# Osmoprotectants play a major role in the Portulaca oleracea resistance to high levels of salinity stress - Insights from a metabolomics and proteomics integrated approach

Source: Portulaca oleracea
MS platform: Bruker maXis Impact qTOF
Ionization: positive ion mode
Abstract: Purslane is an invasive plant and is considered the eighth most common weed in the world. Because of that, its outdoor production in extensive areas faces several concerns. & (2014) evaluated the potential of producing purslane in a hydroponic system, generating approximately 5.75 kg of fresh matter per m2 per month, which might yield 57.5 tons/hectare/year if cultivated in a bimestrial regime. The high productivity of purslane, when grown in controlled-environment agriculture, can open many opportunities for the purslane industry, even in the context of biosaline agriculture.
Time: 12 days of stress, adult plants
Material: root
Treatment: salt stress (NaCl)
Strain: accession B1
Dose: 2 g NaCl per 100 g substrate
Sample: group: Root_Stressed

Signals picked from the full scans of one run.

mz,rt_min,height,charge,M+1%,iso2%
637.5,4.09,2.8e3,1,54,-
653.5,4.11,4.3e3,-,-,-
632.5,4.11,3.0e3,1,45,-
323.1,4.12,3.0e3,-,-,-
489.4,4.16,9.6e3,1,40,11
760.6,4.16,9.3e3,-,-,-
511.4,4.18,6.9e3,1,31,-
761.6,4.19,4.7e3,-,-,-
294.9,4.19,3.4e3,-,-,-
323.1,4.19,2.6e3,-,-,-
307.2,4.22,2.7e3,-,-,-
294.9,4.23,3.3e3,-,-,-
622.0,4.24,3.7e3,-,-,-
371.3,4.24,2.9e3,-,-,-
294.9,4.31,3.1e3,-,-,-
323.1,4.31,2.7e3,-,-,-
371.3,4.32,2.7e3,-,-,-
294.9,4.37,3.1e3,-,-,-
453.5,4.37,2.7e3,-,-,-
323.1,4.39,2.8e3,-,-,-
585.4,4.40,5.5e3,-,-,-
455.5,4.41,3.3e3,-,-,-
477.5,4.44,2.6e3,-,-,-
585.4,4.45,6.2e3,-,-,-
786.6,4.47,1.2e4,1,52,-
686.4,4.50,2.7e3,-,-,-
701.4,4.51,8.0e3,-,-,-
455.5,4.52,6.2e3,1,34,-
686.4,4.53,3.3e3,1,40,-
701.4,4.56,9.0e3,-,-,-
663.5,4.56,3.3e4,1,49,-
680.5,4.56,1.5e4,1,47,-
371.3,4.56,2.6e3,-,-,-
685.4,4.57,6.8e3,-,-,-
702.4,4.58,4.3e3,-,-,-
665.5,4.59,4.3e3,1,31,-
323.1,4.60,3.1e3,-,-,-
307.2,4.61,2.6e3,-,-,-
629.5,4.64,5.6e3,1,49,-
613.5,4.66,3.5e3,1,53,-
608.5,4.66,3.2e3,-,-,-
655.5,4.73,7.0e3,1,47,22
639.5,4.74,5.2e3,-,-,-
634.5,4.74,4.9e3,-,-,-
323.1,4.76,2.6e3,-,-,-
409.3,4.76,2.6e3,-,-,-
447.3,4.80,3.5e3,-,-,-
585.4,4.81,7.4e3,-,-,-
294.9,4.81,3.4e3,-,-,-
323.1,4.82,2.8e3,-,-,-
409.3,4.85,3.3e3,1,35,-
762.6,4.86,1.3e5,1,64,-
323.1,4.86,3.0e3,-,-,-
371.3,4.86,2.9e3,-,-,-
307.2,4.88,2.6e3,-,-,-
763.6,4.92,1.1e5,1,23,-
323.1,4.93,2.9e3,-,-,-
323.1,4.96,3.2e3,-,-,-
762.6,4.98,4.0e5,1,37,11
800.6,4.98,3.8e3,1,49,-
920.6,4.99,5.4e3,1,59,-
852.6,5.00,4.6e3,-,-,-
762.6,5.00,3.7e5,-,-,-
784.6,5.00,2.0e4,1,46,-
371.3,5.00,2.8e3,-,-,-
323.1,5.00,2.8e3,-,-,-
765.6,5.02,7.5e3,1,20,-
383.4,5.03,6.4e3,1,29,-
395.4,5.04,3.0e3,-,-,-
371.3,5.05,2.8e3,-,-,-
294.9,5.05,2.7e3,-,-,-
305.1,5.05,6.2e3,-,-,-
323.1,5.06,3.2e3,-,-,-
844.7,5.07,8.8e3,1,61,21
866.7,5.08,9.2e3,1,59,22
765.6,5.08,6.1e3,-,-,-
421.3,5.11,3.1e3,-,-,-
433.3,5.12,5.1e3,-,-,-
399.4,5.13,1.6e4,1,37,-
473.4,5.13,7.6e3,-,-,-
449.3,5.13,4.2e3,1,38,-
323.1,5.13,2.6e3,-,-,-
411.4,5.14,3.4e4,1,35,9
762.6,5.15,1.1e5,-,-,-
764.6,5.15,1.4e4,-,-,-
294.9,5.16,3.0e3,-,-,-
473.4,5.18,2.1e4,-,-,-
541.4,5.22,4.0e3,1,47,22
525.4,5.23,8.5e3,1,40,-
409.4,5.24,2.8e3,-,-,-
323.1,5.25,3.4e3,-,-,-
503.4,5.25,2.2e4,1,39,11
427.4,5.25,5.3e3,1,39,-
371.3,5.25,2.6e3,-,-,-
511.4,5.26,6.2e3,1,42,-
473.4,5.27,2.7e4,1,35,7
495.4,5.28,1.3e4,1,37,10
517.4,5.29,5.2e3,1,50,16
539.4,5.30,3.3e3,-,-,-
294.9,5.30,2.8e3,-,-,-
631.5,5.33,1.2e4,1,41,-
323.1,5.34,2.8e3,-,-,-
615.5,5.35,1.3e4,1,46,14
313.3,5.35,3.0e3,1,34,-
610.5,5.35,1.1e4,1,44,10
294.9,5.35,2.9e3,-,-,-
307.2,5.36,3.0e3,-,-,-
337.3,5.36,2.6e3,-,-,-
547.4,5.40,7.3e3,-,-,-
305.1,5.40,6.9e3,1,27,-
397.4,5.40,7.2e3,-,-,-
323.1,5.42,3.0e3,-,-,-
585.4,5.43,6.0e3,-,-,-
569.4,5.48,6.2e3,1,42,-
294.9,5.48,3.1e3,-,-,-
397.4,5.50,9.1e3,1,31,11
323.1,5.50,3.0e3,-,-,-
307.2,5.50,3.0e3,-,-,-
762.6,5.54,1.9e4,-,-,-
371.3,5.57,3.5e3,1,27,-
413.4,5.60,1.3e4,1,34,8
323.1,5.60,2.9e3,1,30,-
435.4,5.60,2.7e3,-,-,-
762.6,5.61,1.4e4,-,-,-
922.0,5.67,5.9e3,1,20,-
1222.0,5.67,4.8e3,1,23,-
622.0,5.67,3.7e3,-,-,-
1522.0,5.67,3.6e3,-,-,-
471.8,5.67,3.2e3,-,-,-
371.3,5.68,2.6e3,-,-,-
294.9,5.73,2.7e3,-,-,-
323.1,5.75,3.7e3,1,22,-
371.3,5.79,2.6e3,-,-,-
585.4,5.80,7.5e3,-,-,-
323.1,5.85,2.7e3,1,23,-
294.9,5.90,3.3e3,-,-,-
323.1,5.95,2.7e3,-,-,-
762.6,6.00,5.7e3,-,-,-
371.3,6.01,2.9e3,-,-,-
435.3,6.07,3.6e3,-,-,-
323.1,6.07,2.9e3,-,-,-
704.6,6.11,3.0e3,-,-,-
323.1,6.12,2.8e3,1,33,-
471.8,6.14,3.7e3,-,-,-
307.2,6.15,2.8e3,-,-,-
294.9,6.16,2.7e3,-,-,-
682.6,6.16,2.6e3,-,-,-
790.6,6.18,3.0e3,1,63,-
371.3,6.19,3.1e3,-,-,-
762.6,6.20,5.1e3,-,-,-
294.9,6.22,3.5e3,-,-,-
323.1,6.22,3.1e3,-,-,-
622.0,6.23,3.0e3,1,29,-
371.3,6.26,2.9e3,-,-,-
894.7,6.28,3.2e3,-,-,-
294.9,6.32,3.0e3,-,-,-
371.3,6.37,2.9e3,-,-,-
307.2,6.37,2.6e3,-,-,-
762.6,6.42,3.6e3,-,-,-
371.3,6.44,2.8e3,-,-,-
307.2,6.48,2.6e3,-,-,-
294.9,6.49,3.1e3,-,-,-
323.1,6.51,3.2e3,-,-,-
762.6,6.54,3.5e3,-,-,-
294.9,6.58,3.3e3,-,-,-
323.1,6.59,2.8e3,-,-,-
371.3,6.60,2.8e3,-,-,-
305.1,6.63,6.8e3,-,-,-
545.5,6.63,6.2e3,1,50,-
531.4,6.64,6.0e3,1,46,16
567.4,6.64,4.3e3,1,47,-
659.5,6.64,2.8e3,1,49,29
294.9,6.65,3.0e3,-,-,-
371.3,6.65,3.0e3,-,-,-
501.4,6.66,7.1e3,1,52,-
523.4,6.66,4.0e3,-,-,-
371.3,6.74,2.8e3,-,-,-
706.6,6.81,2.6e3,-,-,-
371.3,6.84,2.9e3,-,-,-
323.1,6.84,3.2e3,-,-,-
323.1,6.88,3.1e3,-,-,-
294.9,6.89,2.9e3,-,-,-
371.3,6.93,2.9e3,-,-,-
307.2,6.93,2.7e3,-,-,-
294.9,6.96,2.6e3,-,-,-
294.9,7.02,3.1e3,-,-,-
323.1,7.02,2.9e3,-,-,-
371.3,7.05,2.9e3,-,-,-
307.2,7.05,2.6e3,-,-,-
294.9,7.07,3.1e3,-,-,-
371.3,7.09,2.7e3,-,-,-
294.9,7.10,3.0e3,-,-,-
294.9,7.17,3.1e3,-,-,-
371.3,7.18,3.0e3,-,-,-
307.2,7.28,2.6e3,-,-,-
294.9,7.33,3.2e3,-,-,-
323.1,7.33,2.9e3,1,25,-
323.1,7.36,2.7e3,-,-,-
922.0,7.37,3.7e3,-,-,-
371.3,7.39,2.8e3,-,-,-
294.9,7.45,2.7e3,-,-,-
371.3,7.48,3.1e3,-,-,-
294.9,7.51,3.0e3,-,-,-
323.1,7.55,2.9e3,-,-,-
294.9,7.60,3.1e3,-,-,-
294.9,7.66,3.1e3,-,-,-
371.3,7.66,2.6e3,-,-,-
307.2,7.67,2.6e3,1,33,-
323.1,7.69,3.3e3,-,-,-
323.1,7.79,2.6e3,-,-,-
371.3,7.83,2.7e3,-,-,-
323.1,7.83,2.9e3,1,33,-
294.9,7.94,3.5e3,-,-,-
323.1,7.95,2.6e3,-,-,-
323.1,7.98,3.0e3,-,-,-
371.3,8.00,3.0e3,-,-,-
307.2,8.01,2.9e3,-,-,-
294.9,8.05,2.7e3,-,-,-
294.9,8.13,3.1e3,-,-,-
323.1,8.13,3.0e3,-,-,-
371.3,8.14,2.7e3,-,-,-
622.0,8.18,3.4e3,-,-,-
574.5,8.18,2.7e3,-,-,-
586.4,8.19,3.4e3,-,-,-
595.5,8.23,3.2e3,-,-,-
922.0,8.24,3.6e3,-,-,-
573.5,8.28,6.4e3,-,-,-
559.5,8.28,3.9e3,1,51,20
323.1,8.32,3.0e3,-,-,-
295.0,8.33,3.2e3,-,-,-
529.5,8.33,3.0e3,-,-,-
294.9,8.35,3.4e3,-,-,-
371.3,8.40,2.8e3,-,-,-
294.9,8.44,2.9e3,-,-,-
294.9,8.48,3.3e3,-,-,-
323.1,8.48,3.2e3,-,-,-
323.1,8.51,2.8e3,-,-,-
294.9,8.56,3.8e3,-,-,-
323.1,8.58,2.7e3,-,-,-
294.9,8.63,3.2e3,-,-,-
922.0,8.67,3.5e3,-,-,-
371.3,8.67,2.9e3,-,-,-
294.9,8.68,2.8e3,-,-,-
323.1,8.68,2.7e3,-,-,-
294.9,8.75,3.2e3,-,-,-
371.3,8.78,2.8e3,-,-,-
294.9,8.84,3.1e3,-,-,-
294.9,8.92,3.0e3,-,-,-
323.1,8.97,2.9e3,-,-,-
294.9,8.98,3.1e3,-,-,-
307.2,8.99,2.8e3,-,-,-
323.1,9.01,2.6e3,-,-,-
294.9,9.04,2.8e3,-,-,-
371.3,9.07,2.9e3,-,-,-
294.9,9.09,3.4e3,-,-,-
323.1,9.11,2.6e3,-,-,-
371.3,9.15,2.7e3,-,-,-
323.1,9.17,2.8e3,-,-,-
323.1,9.20,3.1e3,-,-,-
371.3,9.32,2.9e3,-,-,-
294.9,9.32,2.6e3,-,-,-
294.9,9.37,3.0e3,-,-,-
371.3,9.37,2.8e3,-,-,-
371.3,9.41,3.2e3,-,-,-
323.1,9.42,2.8e3,-,-,-
371.3,9.46,2.7e3,-,-,-
323.1,9.48,3.3e3,-,-,-
547.4,9.52,6.4e3,-,-,-
471.8,9.53,5.1e3,-,-,-
489.8,9.53,2.9e3,-,-,-
294.9,9.57,2.6e3,-,-,-
447.4,9.57,3.3e3,1,30,-
371.3,9.60,2.9e3,-,-,-
442.5,9.62,2.6e3,-,-,-
294.9,9.67,2.7e3,-,-,-
323.1,9.67,2.8e3,-,-,-
323.1,9.72,2.6e3,-,-,-
294.9,9.80,3.2e3,-,-,-
323.1,9.83,3.1e3,1,27,-
323.1,9.87,2.7e3,-,-,-
294.9,9.94,3.5e3,-,-,-
371.3,9.97,3.2e3,-,-,-
294.9,9.99,2.7e3,-,-,-
371.3,10.02,2.6e3,-,-,-
601.5,10.03,4.8e3,1,47,16
323.1,10.05,2.9e3,-,-,-
323.1,10.09,3.1e3,-,-,-
295.0,10.17,2.6e3,-,-,-
323.1,10.21,3.5e3,-,-,-
371.3,10.22,3.2e3,-,-,-
323.1,10.33,3.1e3,-,-,-
294.9,10.40,2.8e3,-,-,-
323.1,10.43,3.4e3,-,-,-
622.0,10.44,3.3e3,-,-,-
371.3,10.45,3.0e3,-,-,-
307.2,10.45,2.7e3,-,-,-
307.2,10.59,2.7e3,-,-,-
371.3,10.61,3.7e3,-,-,-
585.4,10.71,6.6e3,-,-,-
922.0,10.74,3.5e3,-,-,-
371.3,10.75,3.3e3,-,-,-
294.9,10.77,2.7e3,-,-,-
305.1,10.79,6.1e3,-,-,-
371.3,10.80,3.2e3,-,-,-
323.1,10.86,2.7e3,-,-,-
371.3,10.91,3.2e3,-,-,-
323.1,10.93,2.8e3,-,-,-
837.7,10.95,4.1e3,1,58,-
853.6,10.96,3.4e3,-,-,-
323.1,10.97,2.9e3,-,-,-
307.2,11.01,2.6e3,-,-,-
371.3,11.05,2.9e3,-,-,-
622.0,11.11,3.0e3,1,24,-
294.9,11.11,2.6e3,-,-,-
585.4,11.14,5.9e3,-,-,-
371.3,11.16,3.2e3,-,-,-
294.9,11.22,3.5e3,-,-,-
323.1,11.26,3.0e3,-,-,-
371.3,11.33,2.7e3,-,-,-
294.9,11.35,3.5e3,-,-,-
323.1,11.38,3.3e3,-,-,-
371.3,11.40,2.6e3,-,-,-
294.9,11.41,2.6e3,-,-,-
371.3,11.44,3.1e3,-,-,-
323.1,11.46,2.7e3,-,-,-
371.3,11.51,3.1e3,-,-,-
323.1,11.54,3.5e3,-,-,-
294.9,11.57,3.2e3,-,-,-
323.1,11.60,3.1e3,-,-,-
294.9,11.64,2.7e3,-,-,-
371.3,11.67,3.1e3,-,-,-
323.1,11.75,2.6e3,-,-,-
371.3,11.76,2.8e3,-,-,-
294.9,11.80,2.7e3,-,-,-
371.3,11.90,3.1e3,-,-,-
294.9,11.90,2.6e3,-,-,-
323.1,11.92,3.2e3,-,-,-
371.3,11.95,2.7e3,-,-,-
294.9,11.95,2.6e3,-,-,-
323.1,11.98,2.9e3,-,-,-
371.3,12.00,2.8e3,-,-,-
323.1,12.13,3.1e3,-,-,-
871.6,12.15,6.6e3,1,66,27
323.1,12.17,2.7e3,-,-,-
871.6,12.18,6.6e3,-,-,-
371.3,12.19,2.7e3,-,-,-
305.1,12.20,6.3e3,-,-,-
371.3,12.25,3.0e3,-,-,-
323.1,12.33,3.0e3,-,-,-
323.1,12.39,2.7e3,-,-,-
371.3,12.40,3.4e3,-,-,-
323.1,12.45,2.9e3,-,-,-
323.1,12.55,2.8e3,-,-,-
371.3,12.65,3.1e3,-,-,-
323.1,12.67,2.6e3,-,-,-
371.3,12.73,3.4e3,-,-,-
429.2,12.75,5.5e3,-,-,-
371.3,12.80,3.2e3,-,-,-
294.9,12.84,2.6e3,-,-,-
323.1,12.86,3.5e3,-,-,-
371.3,12.89,3.8e3,-,-,-
294.9,12.91,2.6e3,-,-,-
323.1,12.93,3.2e3,-,-,-
323.1,12.96,2.9e3,-,-,-
323.1,13.01,3.0e3,-,-,-
371.3,13.05,3.9e3,-,-,-
922.0,13.08,3.5e3,-,-,-
294.9,13.10,2.7e3,-,-,-
371.3,13.13,3.4e3,1,36,-
294.9,13.15,2.9e3,-,-,-
323.1,13.17,3.3e3,-,-,-
307.2,13.18,2.6e3,-,-,-
622.0,13.23,2.8e3,-,-,-
294.9,13.24,2.6e3,-,-,-
585.4,13.27,5.7e3,-,-,-
323.1,13.29,2.9e3,-,-,-
294.9,13.29,2.8e3,-,-,-
323.1,13.31,3.3e3,-,-,-
371.3,13.38,4.0e3,-,-,-
471.8,13.40,2.6e3,-,-,-
323.1,13.47,3.1e3,-,-,-
371.3,13.48,3.1e3,-,-,-
305.1,13.53,6.4e3,-,-,-
338.3,13.54,3.1e3,-,-,-
323.1,13.57,3.5e3,-,-,-
675.5,13.61,3.5e3,-,-,-
323.1,13.63,2.9e3,-,-,-
371.3,13.64,3.8e3,-,-,-
913.7,13.65,3.6e3,1,56,30
659.6,13.66,2.6e3,-,-,-
892.7,13.67,4.1e3,1,63,-
323.1,13.67,3.3e3,-,-,-
622.0,13.67,2.9e3,-,-,-
676.5,13.67,2.6e3,-,-,-
409.4,13.69,2.8e3,-,-,-
305.1,13.69,6.4e3,-,-,-
371.3,13.69,3.3e3,-,-,-
675.5,13.70,4.0e3,-,-,-
371.3,13.79,4.1e3,-,-,-
323.1,13.80,3.6e3,-,-,-
